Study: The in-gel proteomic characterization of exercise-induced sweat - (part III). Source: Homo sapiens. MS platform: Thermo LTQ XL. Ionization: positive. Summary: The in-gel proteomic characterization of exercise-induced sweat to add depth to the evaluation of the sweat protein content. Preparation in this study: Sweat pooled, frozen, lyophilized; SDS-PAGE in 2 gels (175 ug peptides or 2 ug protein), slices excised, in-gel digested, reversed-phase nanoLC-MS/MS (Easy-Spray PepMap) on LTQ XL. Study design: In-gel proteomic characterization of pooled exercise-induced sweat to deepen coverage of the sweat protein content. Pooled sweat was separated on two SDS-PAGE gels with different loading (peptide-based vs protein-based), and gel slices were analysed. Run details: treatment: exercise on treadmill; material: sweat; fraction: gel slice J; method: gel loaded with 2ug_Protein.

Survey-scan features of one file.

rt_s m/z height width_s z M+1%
1889 464.249 3.9e5 32 - -
1889 666.307 3.7e5 28 - -
1889 1335.698 3.4e5 26 1 91
1889 472.202 3.3e5 27 - -
1889 627.803 2.9e5 26 - -
1889 477.296 2.8e5 27 - -
1889 1338.015 2.8e5 21 3 169
1889 665.593 2.7e5 28 3 100
1889 613.192 2.4e5 21 - -
1889 1047.478 2.3e5 32 2 92
1889 585.334 2.2e5 16 - -
1889 381.140 2.2e5 21 - -
1889 497.246 2.0e5 26 - -
1889 653.674 1.9e5 26 - -
1889 723.423 1.7e5 22 - -
1889 357.177 1.7e5 26 - -
1889 658.249 1.6e5 26 - -
1889 450.690 1.4e5 32 - -
1889 1022.980 1.3e5 38 - -
1893 548.334 3.9e5 27 2 91
1893 644.507 3.4e5 27 - -
1893 1030.477 2.8e5 38 2 98
1893 702.882 2.5e5 21 - -
1893 512.815 2.4e5 43 - -
1893 1001.542 2.3e5 24 - -
1893 692.982 2.1e5 24 - -
1893 647.324 2.0e5 49 - -
1893 711.275 1.7e5 26 - -
1897 1016.016 3.5e5 20 2 131
1897 743.301 3.2e5 22 - -
1897 743.604 2.8e5 38 - -
1897 1035.965 2.6e5 62 2 134
1897 683.652 2.4e5 62 3 106
1902 813.390 2.0e5 18 - -
1902 551.246 9.6e4 24 - -
1907 1027.981 2.8e5 51 - -
1907 1031.486 1.6e5 56 2 150
1907 789.368 1.6e5 35 2 100
1913 674.074 6.6e4 35 - -
1919 1321.624 4.0e5 19 - -
